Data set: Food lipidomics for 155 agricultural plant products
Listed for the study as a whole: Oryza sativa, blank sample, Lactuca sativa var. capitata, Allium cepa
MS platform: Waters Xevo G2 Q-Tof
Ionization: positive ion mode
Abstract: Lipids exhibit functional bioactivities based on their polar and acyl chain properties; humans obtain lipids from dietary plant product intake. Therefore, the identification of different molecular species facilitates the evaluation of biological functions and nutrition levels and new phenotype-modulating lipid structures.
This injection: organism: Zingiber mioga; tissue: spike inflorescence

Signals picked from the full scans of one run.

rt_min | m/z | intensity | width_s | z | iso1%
7.39 | 1173.896 | 1.4e3 | 8 | - | -
7.39 | 686.612 | 1.1e3 | 5 | - | -
7.39 | 1343.030 | 1.1e3 | 8 | 1 | 100
7.39 | 1142.902 | 8.9e2 | 9 | - | -
7.39 | 645.605 | 6.3e2 | 7 | - | -
7.39 | 902.784 | 6.3e2 | 8 | - | -
7.39 | 1154.851 | 6.2e2 | 8 | - | -
7.39 | 928.762 | 5.8e2 | 6 | - | -
7.39 | 983.799 | 5.6e2 | 5 | - | -
7.39 | 1136.822 | 4.8e2 | 8 | - | -
7.39 | 783.559 | 4.6e2 | 8 | - | -
7.41 | 1343.005 | 1.3e3 | 7 | 1 | 85
7.41 | 956.831 | 1.1e3 | 7 | - | -
7.41 | 920.305 | 6.5e2 | 7 | - | -
7.44 | 1039.857 | 1.7e3 | 8 | - | -
7.44 | 983.605 | 1.4e3 | 4 | - | -
7.44 | 1144.891 | 1.3e3 | 9 | 1 | 91
7.44 | 1023.849 | 1.3e3 | 10 | 1 | 35
7.44 | 908.780 | 9.1e2 | 6 | - | -
7.44 | 1141.888 | 7.8e2 | 11 | 1 | 104
7.44 | 690.526 | 6.9e2 | 6 | - | -
7.44 | 900.721 | 6.5e2 | 10 | - | -
7.46 | 398.382 | 9.1e2 | 23 | - | -
7.48 | 898.709 | 1.7e3 | 8 | - | -
7.48 | 1038.846 | 1.6e3 | 11 | - | -
7.48 | 966.776 | 1.1e3 | 6 | - | -
7.48 | 759.582 | 5.2e2 | 13 | - | -
7.50 | 1246.979 | 2.5e3 | 10 | 1 | 74
7.50 | 273.221 | 1.4e3 | 21 | - | -
7.50 | 1187.930 | 9.1e2 | 12 | - | -
7.50 | 1160.919 | 6.6e2 | 9 | - | -
7.50 | 759.557 | 5.4e2 | 9 | - | -
7.50 | 961.837 | 5.2e2 | 7 | - | -
7.50 | 786.603 | 5.2e2 | 16 | - | -
7.50 | 890.776 | 5.0e2 | 14 | - | -
7.50 | 1249.982 | 4.6e2 | 12 | - | -
7.50 | 784.590 | 4.1e2 | 14 | - | -
7.50 | 582.433 | 3.6e2 | 26 | - | -
7.51 | 1064.871 | 1.4e3 | 7 | - | -
7.51 | 715.508 | 7.2e2 | 10 | - | -
7.51 | 1146.897 | 6.4e2 | 16 | - | -
7.51 | 1158.879 | 6.0e2 | 12 | - | -
7.51 | 207.161 | 5.9e2 | 7 | - | -
7.51 | 1115.879 | 5.7e2 | 5 | - | -
7.51 | 319.224 | 5.1e2 | 13 | - | -
7.51 | 1272.979 | 4.5e2 | 11 | - | -
7.51 | 905.798 | 4.3e2 | 11 | - | -
7.51 | 1467.029 | 3.5e2 | 10 | - | -
7.53 | 916.795 | 2.0e3 | 9 | - | -
7.53 | 618.452 | 1.8e3 | 20 | - | -
7.53 | 642.580 | 1.8e3 | 6 | - | -
7.53 | 1158.931 | 1.3e3 | 12 | - | -
7.53 | 885.784 | 1.2e3 | 6 | - | -
7.53 | 848.717 | 1.2e3 | 5 | - | -
7.53 | 857.752 | 1.1e3 | 6 | - | -
7.53 | 905.766 | 1.1e3 | 4 | - | -
7.53 | 1146.915 | 1.0e3 | 8 | - | -
7.53 | 958.820 | 1.0e3 | 12 | - | -
7.53 | 1120.868 | 8.7e2 | 11 | - | -
7.53 | 858.713 | 8.3e2 | 7 | - | -
7.53 | 1273.985 | 7.0e2 | 4 | - | -
7.53 | 692.515 | 5.4e2 | 21 | - | -
7.53 | 926.755 | 5.4e2 | 16 | - | -
7.55 | 705.644 | 1.6e3 | 7 | - | -
7.55 | 982.836 | 1.4e3 | 7 | 1 | 66
7.55 | 1158.906 | 1.3e3 | 10 | - | -
7.55 | 847.677 | 1.2e3 | 4 | - | -
7.55 | 601.446 | 1.2e3 | 45 | - | -
7.55 | 391.286 | 1.0e3 | 7 | - | -
7.55 | 536.443 | 8.7e2 | 22 | - | -
7.55 | 912.759 | 8.4e2 | 6 | - | -
7.55 | 816.702 | 7.1e2 | 13 | - | -
7.55 | 899.759 | 7.0e2 | 4 | - | -
7.55 | 930.794 | 4.2e2 | 9 | - | -
7.55 | 1028.822 | 4.2e2 | 14 | - | -
7.55 | 817.692 | 3.9e2 | 14 | - | -
7.55 | 914.771 | 3.5e2 | 5 | - | -
7.55 | 576.502 | 3.4e2 | 9 | - | -
7.56 | 1108.891 | 1.7e3 | 5 | 1 | 58
7.56 | 414.302 | 5.5e2 | 17 | - | -
7.56 | 125.107 | 5.0e2 | 49 | - | -
7.56 | 319.232 | 4.9e2 | 16 | - | -
7.56 | 1275.007 | 4.4e2 | 4 | - | -
7.58 | 714.507 | 1.5e3 | 44 | - | -
7.58 | 766.695 | 9.7e2 | 11 | - | -
7.58 | 169.134 | 8.6e2 | 36 | - | -
7.58 | 778.702 | 8.5e2 | 8 | - | -
7.58 | 1155.878 | 8.2e2 | 9 | - | -
7.58 | 701.488 | 7.2e2 | 4 | - | -
7.58 | 300.234 | 5.3e2 | 12 | - | -
7.58 | 1014.820 | 4.6e2 | 12 | - | -
7.58 | 619.433 | 4.2e2 | 18 | - | -
7.60 | 953.821 | 1.8e3 | 7 | - | -
7.60 | 932.824 | 1.7e3 | 6 | - | -
7.60 | 1087.933 | 1.3e3 | 4 | - | -
7.60 | 984.850 | 1.2e3 | 17 | - | -
7.60 | 631.586 | 1.2e3 | 7 | - | -
7.60 | 767.687 | 6.2e2 | 5 | - | -
7.60 | 1044.886 | 5.4e2 | 11 | - | -
7.62 | 600.439 | 2.5e3 | 29 | - | -
7.62 | 715.495 | 1.7e3 | 4 | - | -
7.62 | 999.881 | 1.5e3 | 8 | - | -
7.62 | 1155.914 | 1.4e3 | 13 | - | -
7.62 | 792.701 | 1.3e3 | 8 | - | -
7.62 | 754.691 | 7.7e2 | 10 | - | -
7.62 | 755.702 | 7.4e2 | 5 | 1 | 51
7.62 | 955.822 | 4.8e2 | 6 | - | -
7.64 | 986.848 | 1.0e3 | 6 | - | -
7.64 | 872.720 | 8.4e2 | 14 | - | -
7.64 | 780.550 | 7.0e2 | 6 | - | -
7.64 | 427.381 | 4.3e2 | 13 | - | -
7.64 | 717.513 | 3.6e2 | 13 | - | -
7.67 | 882.752 | 2.3e3 | 10 | - | -
7.67 | 1134.924 | 1.9e3 | 8 | - | -
7.67 | 1135.900 | 1.2e3 | 9 | - | -
7.67 | 718.524 | 7.9e2 | 19 | 1 | 74
7.70 | 1161.933 | 1.6e3 | 10 | - | -
7.70 | 939.778 | 1.2e3 | 10 | - | -
7.70 | 982.807 | 6.9e2 | 11 | - | -
7.70 | 712.495 | 6.6e2 | 37 | - | -
7.74 | 950.789 | 2.0e3 | 11 | - | -
7.74 | 847.711 | 1.4e3 | 16 | 1 | 77
7.74 | 537.443 | 1.2e3 | 11 | - | -
7.74 | 832.720 | 9.7e2 | 11 | - | -
7.74 | 983.801 | 7.9e2 | 8 | - | -
7.74 | 1162.955 | 6.1e2 | 22 | - | -
7.74 | 899.795 | 4.5e2 | 11 | - | -
7.74 | 183.152 | 3.4e2 | 24 | - | -
7.76 | 780.711 | 7.4e2 | 11 | - | -
7.80 | 929.813 | 2.4e3 | 8 | 1 | 77
7.80 | 188.957 | 6.8e2 | 21 | - | -
7.86 | 628.575 | 2.2e3 | 8 | - | -
7.86 | 978.822 | 1.1e3 | 12 | - | -
7.86 | 170.130 | 9.7e2 | 71 | - | -
7.86 | 688.498 | 8.8e2 | 9 | - | -
7.86 | 807.732 | 7.9e2 | 14 | - | -
7.86 | 718.542 | 6.1e2 | 68 | - | -
7.86 | 149.020 | 5.0e2 | 21 | - | -
7.90 | 149.932 | 1.0e3 | 58 | - | -
7.90 | 958.803 | 8.3e2 | 16 | - | -
7.90 | 806.731 | 7.7e2 | 10 | - | -
7.90 | 147.930 | 7.2e2 | 12 | - | -
7.90 | 928.780 | 6.2e2 | 11 | - | -
7.93 | 891.683 | 1.7e3 | 10 | - | -
7.97 | 795.736 | 7.2e2 | 16 | - | -
8.00 | 968.821 | 1.6e3 | 13 | - | -
8.00 | 794.720 | 1.5e3 | 14 | - | -
8.00 | 960.862 | 1.3e3 | 22 | - | -
8.00 | 783.729 | 1.0e3 | 10 | - | -
8.00 | 955.793 | 8.6e2 | 17 | - | -
8.00 | 319.228 | 3.9e2 | 15 | - | -
8.03 | 758.561 | 1.3e3 | 12 | - | -
8.03 | 715.505 | 9.1e2 | 15 | - | -
8.03 | 689.493 | 4.7e2 | 17 | - | -
8.07 | 658.610 | 1.7e3 | 7 | - | -
8.07 | 931.828 | 1.7e3 | 9 | 1 | 81
8.07 | 823.744 | 1.2e3 | 5 | - | -
8.07 | 970.813 | 1.1e3 | 11 | - | -
8.09 | 716.524 | 1.1e3 | 15 | 1 | 40
8.09 | 810.752 | 4.0e2 | 10 | - | -
8.09 | 692.526 | 4.0e2 | 15 | - | -
8.09 | 757.557 | 3.5e2 | 9 | - | -
8.12 | 963.829 | 2.5e3 | 7 | - | -
8.12 | 807.741 | 1.0e3 | 9 | - | -
8.12 | 147.932 | 8.1e2 | 24 | - | -
8.12 | 718.535 | 6.5e2 | 13 | - | -
8.12 | 978.864 | 5.7e2 | 13 | - | -
8.12 | 139.125 | 3.5e2 | 21 | - | -
8.15 | 808.740 | 2.4e3 | 13 | - | -
8.15 | 409.382 | 1.9e3 | 7 | - | -
8.15 | 977.878 | 1.7e3 | 9 | - | -
8.15 | 782.709 | 9.9e2 | 15 | - | -
8.15 | 845.709 | 9.8e2 | 15 | - | -
8.15 | 980.839 | 8.7e2 | 19 | 1 | 64
8.18 | 962.853 | 2.5e3 | 21 | - | -
8.18 | 850.748 | 1.3e3 | 13 | - | -
8.18 | 867.677 | 9.4e2 | 7 | - | -
8.18 | 809.753 | 9.4e2 | 11 | - | -
8.18 | 169.135 | 7.4e2 | 31 | - | -
8.18 | 957.836 | 6.4e2 | 15 | - | -
8.18 | 685.668 | 5.0e2 | 12 | - | -
8.22 | 873.570 | 1.5e3 | 8 | - | -
8.22 | 951.814 | 1.1e3 | 10 | - | -
8.22 | 944.824 | 1.1e3 | 10 | - | -
8.22 | 688.486 | 8.2e2 | 33 | - | -
8.25 | 1000.881 | 1.9e3 | 6 | - | -
8.25 | 599.509 | 8.2e2 | 11 | - | -
8.25 | 831.718 | 6.9e2 | 11 | - | -
8.25 | 1015.800 | 5.8e2 | 15 | - | -
8.28 | 971.831 | 6.1e2 | 12 | - | -
8.28 | 1164.963 | 5.7e2 | 10 | - | -
8.28 | 1004.863 | 5.0e2 | 16 | - | -
8.32 | 834.766 | 1.8e3 | 15 | - | -
8.32 | 1016.876 | 1.6e3 | 13 | - | -
8.32 | 905.756 | 1.3e3 | 9 | - | -
8.32 | 982.845 | 7.5e2 | 21 | 1 | 67
8.32 | 692.513 | 7.0e2 | 10 | - | -
8.32 | 998.842 | 3.6e2 | 9 | - | -
8.35 | 796.740 | 2.1e3 | 8 | 1 | 61
8.35 | 149.022 | 7.0e2 | 13 | - | -
8.35 | 1020.697 | 4.1e2 | 11 | - | -
8.39 | 966.848 | 2.3e3 | 17 | - | -
8.39 | 954.844 | 1.1e3 | 13 | - | -
8.39 | 845.683 | 8.0e2 | 19 | 1 | 63
8.39 | 938.833 | 6.3e2 | 13 | - | -
8.39 | 981.858 | 4.8e2 | 15 | - | -
8.39 | 183.149 | 4.1e2 | 13 | - | -
8.39 | 207.160 | 3.4e2 | 19 | - | -
8.43 | 716.519 | 6.9e2 | 13 | - | -
8.46 | 575.501 | 1.9e3 | 13 | - | -
8.46 | 863.789 | 1.9e3 | 15 | - | -
8.46 | 782.571 | 5.0e2 | 25 | - | -
8.50 | 975.829 | 7.3e2 | 19 | - | -
8.50 | 576.515 | 5.6e2 | 15 | - | -
8.53 | 965.658 | 1.9e3 | 6 | - | -
8.53 | 946.831 | 1.5e3 | 13 | - | -
8.53 | 810.760 | 1.4e3 | 15 | 1 | 52
8.53 | 948.821 | 1.2e3 | 11 | - | -
8.53 | 953.824 | 1.0e3 | 6 | - | -
8.53 | 931.847 | 7.4e2 | 12 | - | -
8.53 | 919.859 | 6.5e2 | 6 | - | -
8.56 | 1289.071 | 1.1e3 | 12 | 1 | 102
8.56 | 1043.925 | 1.0e3 | 8 | - | -
8.56 | 985.877 | 8.6e2 | 8 | - | -
8.60 | 836.769 | 2.2e3 | 8 | 1 | 36
8.60 | 673.586 | 1.9e3 | 8 | - | -
8.60 | 974.835 | 9.4e2 | 15 | - | -
8.60 | 988.855 | 8.7e2 | 17 | - | -
8.60 | 1031.881 | 8.1e2 | 17 | - | -
8.60 | 190.958 | 6.5e2 | 21 | - | -
8.60 | 993.885 | 5.1e2 | 10 | - | -
8.63 | 956.840 | 1.9e3 | 21 | - | -
8.63 | 710.679 | 1.0e3 | 11 | - | -
8.63 | 958.850 | 9.5e2 | 13 | - | -
8.63 | 901.041 | 9.4e2 | 11 | - | -
8.63 | 1044.910 | 7.6e2 | 17 | - | -
8.63 | 575.513 | 6.4e2 | 8 | - | -
8.63 | 1004.732 | 4.2e2 | 17 | - | -
8.63 | 984.855 | 4.1e2 | 13 | - | -
8.63 | 717.519 | 3.6e2 | 13 | - | -
8.67 | 690.505 | 1.9e3 | 50 | 1 | 49
8.67 | 921.728 | 1.5e3 | 13 | - | -
8.67 | 601.454 | 7.9e2 | 15 | - | -
8.67 | 673.469 | 4.1e2 | 43 | - | -
8.71 | 706.639 | 1.3e3 | 17 | - | -
8.71 | 203.181 | 1.1e3 | 10 | - | -
8.71 | 980.716 | 4.4e2 | 19 | - | -
8.71 | 599.508 | 4.0e2 | 17 | - | -
8.71 | 983.807 | 3.3e2 | 13 | - | -
8.74 | 978.905 | 1.3e3 | 8 | - | -
8.74 | 391.286 | 1.3e3 | 51 | - | -
8.74 | 979.851 | 8.8e2 | 32 | - | -
8.74 | 575.500 | 7.3e2 | 11 | - | -
8.74 | 931.763 | 7.2e2 | 8 | - | -
8.77 | 1017.916 | 2.2e3 | 10 | - | -
8.77 | 864.800 | 1.8e3 | 11 | - | -
8.77 | 601.442 | 1.1e3 | 29 | - | -
8.77 | 125.106 | 4.5e2 | 19 | - | -
8.81 | 865.778 | 9.8e2 | 13 | - | -
8.81 | 998.727 | 8.2e2 | 13 | 1 | 70
8.81 | 980.698 | 6.2e2 | 23 | - | -
8.81 | 1045.926 | 6.1e2 | 21 | - | -
8.81 | 716.530 | 5.7e2 | 13 | - | -
8.81 | 955.840 | 5.0e2 | 17 | - | -
8.81 | 301.219 | 4.4e2 | 23 | - | -
8.81 | 129.105 | 3.8e2 | 70 | - | -
8.81 | 255.216 | 3.6e2 | 13 | - | -
8.84 | 1014.823 | 2.3e3 | 23 | 1 | 42
8.84 | 577.516 | 1.4e3 | 11 | - | -
8.84 | 1046.939 | 1.1e3 | 13 | - | -
8.84 | 1015.796 | 7.5e2 | 17 | - | -
8.84 | 758.562 | 7.3e2 | 48 | - | -
8.88 | 424.401 | 2.4e3 | 11 | - | -
8.88 | 947.833 | 2.2e3 | 11 | - | -
8.88 | 897.721 | 2.0e3 | 7 | - | -
8.88 | 883.768 | 8.1e2 | 30 | - | -
8.88 | 163.149 | 3.6e2 | 29 | - | -
8.92 | 976.856 | 1.2e3 | 10 | - | -
8.92 | 666.616 | 9.2e2 | 9 | - | -
8.92 | 369.354 | 9.1e2 | 7 | - | -
8.92 | 998.712 | 8.8e2 | 21 | - | -
8.92 | 149.929 | 8.7e2 | 19 | - | -
8.92 | 692.524 | 8.6e2 | 13 | - | -
8.92 | 603.534 | 8.3e2 | 10 | - | -
8.92 | 898.803 | 7.3e2 | 16 | - | -
8.92 | 845.702 | 5.8e2 | 15 | - | -
8.92 | 838.779 | 5.2e2 | 17 | - | -
8.92 | 217.195 | 4.1e2 | 23 | - | -
8.92 | 955.876 | 3.3e2 | 14 | - | -
8.95 | 1369.243 | 2.1e3 | 6 | - | -
8.95 | 1035.906 | 1.3e3 | 10 | - | -
8.95 | 838.766 | 1.1e3 | 13 | - | -
8.95 | 923.838 | 9.2e2 | 16 | - | -
8.95 | 958.827 | 7.1e2 | 17 | - | -
8.95 | 1351.191 | 4.4e2 | 17 | - | -
8.95 | 271.240 | 4.3e2 | 15 | - | -
8.99 | 952.830 | 2.4e3 | 8 | - | -
8.99 | 1071.965 | 1.2e3 | 10 | 1 | 103
8.99 | 714.515 | 1.1e3 | 9 | 1 | 37
8.99 | 734.675 | 8.2e2 | 20 | - | -
8.99 | 960.864 | 8.0e2 | 10 | - | -
8.99 | 1020.924 | 6.5e2 | 20 | - | -
8.99 | 712.482 | 6.4e2 | 9 | - | -
9.02 | 923.749 | 1.6e3 | 10 | - | -
9.02 | 718.555 | 6.7e2 | 25 | - | -
9.06 | 933.800 | 1.2e3 | 12 | - | -
9.06 | 1267.078 | 1.0e3 | 12 | 1 | 120
9.06 | 835.774 | 5.8e2 | 7 | - | -
9.06 | 940.826 | 5.2e2 | 7 | - | -
9.06 | 169.138 | 4.4e2 | 19 | - | -
9.06 | 673.481 | 3.7e2 | 23 | - | -
9.08 | 865.820 | 1.2e3 | 7 | - | -
9.08 | 758.576 | 8.0e2 | 8 | - | -
9.08 | 941.828 | 7.9e2 | 4 | - | -
9.08 | 129.102 | 4.6e2 | 7 | - | -
9.08 | 984.860 | 3.5e2 | 7 | - | -
9.09 | 199.172 | 3.8e2 | 9 | - | -
9.11 | 996.927 | 8.9e2 | 9 | - | -
9.11 | 576.503 | 5.0e2 | 17 | - | -
9.14 | 654.618 | 1.2e3 | 8 | - | -
9.14 | 716.510 | 9.3e2 | 36 | 1 | 29
9.14 | 957.868 | 6.9e2 | 17 | - | -
9.14 | 175.150 | 4.1e2 | 18 | - | -
9.14 | 999.711 | 3.5e2 | 15 | - | -
9.14 | 392.282 | 3.4e2 | 16 | - | -
9.14 | 1012.887 | 3.3e2 | 10 | - | -
9.17 | 297.255 | 1.1e3 | 11 | - | -
9.17 | 655.621 | 8.8e2 | 6 | - | -
9.17 | 1045.921 | 6.6e2 | 8 | - | -
9.17 | 723.678 | 5.3e2 | 19 | - | -
9.17 | 1346.231 | 4.5e2 | 15 | - | -
9.17 | 898.779 | 3.7e2 | 10 | - | -
9.19 | 190.959 | 8.8e2 | 37 | - | -
9.19 | 575.501 | 7.3e2 | 17 | - | -
9.22 | 917.848 | 1.4e3 | 6 | - | -
9.22 | 993.868 | 4.3e2 | 14 | - | -
9.22 | 1021.912 | 3.5e2 | 11 | - | -
9.24 | 916.823 | 2.5e3 | 11 | - | -
9.24 | 149.024 | 8.6e2 | 58 | - | -
9.24 | 716.519 | 6.5e2 | 14 | - | -
9.24 | 998.903 | 4.7e2 | 19 | - | -
9.26 | 883.772 | 2.3e3 | 7 | - | -
9.26 | 1073.968 | 9.8e2 | 15 | - | -
9.26 | 203.181 | 9.6e2 | 10 | - | -
9.26 | 935.847 | 4.4e2 | 11 | - | -
9.26 | 949.846 | 3.7e2 | 15 | - | -
9.30 | 893.828 | 1.1e3 | 8 | - | -
9.30 | 1527.378 | 9.6e2 | 6 | - | -
9.30 | 899.755 | 6.9e2 | 8 | - | -
9.30 | 600.443 | 6.4e2 | 7 | - | -
9.30 | 735.688 | 5.8e2 | 9 | - | -
9.30 | 888.777 | 4.0e2 | 17 | - | -
9.30 | 189.162 | 3.7e2 | 17 | - | -
9.30 | 922.839 | 3.4e2 | 14 | - | -
9.34 | 677.628 | 7.7e2 | 16 | - | -
9.34 | 925.867 | 7.3e2 | 11 | 1 | 73
9.34 | 691.515 | 6.3e2 | 12 | - | -
9.34 | 697.471 | 6.0e2 | 15 | - | -
9.34 | 183.150 | 5.4e2 | 23 | - | -
9.34 | 1000.912 | 4.0e2 | 13 | - | -
9.34 | 1009.918 | 4.0e2 | 18 | - | -
9.34 | 979.876 | 3.4e2 | 16 | - | -
9.37 | 918.854 | 1.4e3 | 14 | - | -
9.37 | 1021.922 | 1.0e3 | 10 | - | -
9.37 | 169.134 | 9.0e2 | 14 | - | -
9.37 | 712.496 | 4.4e2 | 14 | - | -
9.37 | 992.867 | 3.6e2 | 10 | - | -
9.37 | 874.790 | 3.4e2 | 14 | - | -
9.40 | 736.697 | 1.2e3 | 9 | - | -
9.40 | 1279.130 | 8.6e2 | 8 | - | -
9.40 | 1345.239 | 8.3e2 | 9 | - | -
9.40 | 975.897 | 8.2e2 | 11 | - | -
9.40 | 575.513 | 5.1e2 | 12 | - | -
9.40 | 818.769 | 4.8e2 | 6 | - | -
9.40 | 699.603 | 4.7e2 | 11 | - | -
9.40 | 952.867 | 4.3e2 | 11 | - | -
9.40 | 125.109 | 4.0e2 | 23 | - | -
9.42 | 1059.970 | 1.6e3 | 7 | - | -
9.42 | 279.156 | 3.4e2 | 25 | - | -
9.45 | 396.368 | 2.0e3 | 7 | - | -
9.45 | 956.870 | 8.8e2 | 7 | - | -
9.45 | 1346.269 | 7.9e2 | 15 | - | -
9.45 | 981.856 | 7.7e2 | 7 | - | -
9.45 | 708.667 | 6.2e2 | 14 | - | -
9.45 | 427.374 | 4.8e2 | 26 | - | -
9.45 | 866.823 | 4.0e2 | 14 | 1 | 57
9.45 | 982.874 | 3.3e2 | 7 | - | -
9.47 | 973.890 | 1.6e3 | 11 | - | -
9.47 | 1058.983 | 1.6e3 | 8 | - | -
9.47 | 935.800 | 1.3e3 | 5 | 1 | 53
9.47 | 890.785 | 6.0e2 | 9 | - | -
9.47 | 600.449 | 5.6e2 | 8 | - | -
9.47 | 710.682 | 4.9e2 | 7 | - | -
9.47 | 960.889 | 4.8e2 | 4 | - | -
9.48 | 1046.942 | 1.1e3 | 9 | - | -
9.48 | 709.683 | 6.3e2 | 6 | - | -
9.48 | 688.507 | 4.0e2 | 4 | - | -
9.48 | 863.812 | 3.9e2 | 6 | - | -
9.50 | 889.767 | 1.1e3 | 11 | - | -
9.50 | 1046.965 | 8.5e2 | 5 | 1 | 96
